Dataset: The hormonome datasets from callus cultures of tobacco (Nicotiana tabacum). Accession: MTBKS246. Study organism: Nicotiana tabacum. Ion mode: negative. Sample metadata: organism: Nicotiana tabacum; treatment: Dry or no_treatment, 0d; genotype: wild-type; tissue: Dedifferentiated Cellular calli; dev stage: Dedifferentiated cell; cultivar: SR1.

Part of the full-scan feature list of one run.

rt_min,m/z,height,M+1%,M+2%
8.39,141.017,2.8e4,-,-
8.40,140.986,3.1e4,-,-
8.47,140.986,3.0e4,-,-
8.49,137.052,1.9e3,-,-
8.49,137.044,7.4e2,-,-
8.49,137.049,2.5e3,-,-
8.53,137.097,2.4e3,-,-
8.55,137.036,2.3e3,-,-
8.55,141.056,7.2e3,-,-
8.58,140.986,3.2e4,-,-
8.61,137.044,2.0e3,-,-
8.63,140.986,3.2e4,-,-
8.63,141.092,2.2e4,-,-
8.64,136.999,1.5e3,-,-
8.67,141.056,7.8e3,-,-
8.67,137.024,1.4e5,-,-
8.68,141.050,8.2e3,-,-
8.73,347.135,8.1e4,-,-
8.73,347.162,7.4e4,-,-
8.73,347.079,1.1e4,-,-
8.74,349.025,5.7e4,-,-
8.75,349.114,1.2e5,-,-
8.76,347.089,5.2e4,-,-
8.78,347.148,1.4e4,-,-
8.80,347.207,1.9e4,-,-
8.82,349.187,4.3e5,-,-
8.87,349.057,5.4e3,-,-
8.88,347.172,8.5e5,-,-
8.90,349.151,2.9e5,-,-
8.91,347.115,1.6e5,-,-
8.92,349.177,2.0e4,-,-
8.95,347.071,6.2e3,-,-
8.99,349.050,7.3e3,-,-
8.99,347.125,1.5e5,-,-
9.00,349.105,1.8e4,-,-
9.01,347.102,6.1e4,-,-
9.04,347.039,2.1e3,-,-
9.06,349.163,2.0e6,-,-
9.07,347.115,1.1e5,-,-
9.10,347.162,6.3e4,-,-
9.12,349.058,3.2e3,-,-
9.13,349.042,1.6e3,-,-
9.23,349.094,2.6e6,-,-
9.24,347.041,4.3e3,-,-
9.27,347.089,3.3e4,-,-
9.27,347.106,4.5e3,-,-
9.30,349.178,1.4e4,-,-
9.31,347.172,5.0e5,-,-
9.32,349.223,3.3e3,-,-
9.32,346.995,9.3e4,-,-
9.37,346.984,2.0e3,-,-
9.39,349.224,1.6e3,-,-
9.42,349.131,1.5e5,-,-
9.42,347.126,4.9e6,-,-
9.43,349.141,2.3e4,-,-
9.48,349.070,2.0e3,-,-
9.48,349.223,1.4e3,-,-
9.53,179.026,6.4e2,-,-
9.54,174.049,1.0e3,-,-
9.58,179.108,2.3e3,-,-
9.60,179.083,1.4e3,-,-
9.65,179.088,1.6e4,-,-
9.71,179.119,7.6e3,-,-
9.74,179.091,1.1e3,-,-
9.77,174.056,9.8e3,-,-
9.82,179.002,1.9e3,-,-
9.85,174.085,1.1e5,-,-
9.88,179.055,1.5e4,-,-
9.88,174.122,5.1e3,-,-
9.89,174.049,1.2e3,-,-
9.89,174.096,9.8e2,-,-
9.92,179.014,3.1e4,-,-
9.95,174.056,7.3e3,-,-
9.97,178.978,2.6e4,-,-
10.00,178.999,3.8e3,-,-
10.00,179.056,1.1e4,-,-
10.02,174.049,1.1e3,-,-
10.04,179.108,1.5e3,-,-
10.06,174.097,9.7e2,-,-
10.08,174.020,2.3e3,-,-
10.09,179.035,2.2e5,-,-
10.11,174.122,8.7e2,-,-
10.11,179.048,8.7e4,-,-
10.14,174.085,1.7e4,-,-
10.19,179.083,1.9e3,-,-
10.19,174.049,1.2e3,-,-
10.22,179.002,1.2e4,-,-
10.24,179.071,9.1e4,-,-
10.29,174.093,9.3e2,-,-
10.29,179.119,6.8e3,-,-
10.33,174.097,3.0e3,-,-
10.41,174.122,8.0e3,-,-
10.42,173.987,1.9e3,-,-
10.44,174.049,1.2e3,-,-
10.46,178.994,3.7e3,-,-
10.48,179.063,6.5e3,-,-
10.49,179.060,7.8e3,-,-
10.51,174.041,1.3e3,-,-
10.60,174.028,1.4e3,-,-
10.63,179.088,4.7e5,-,-
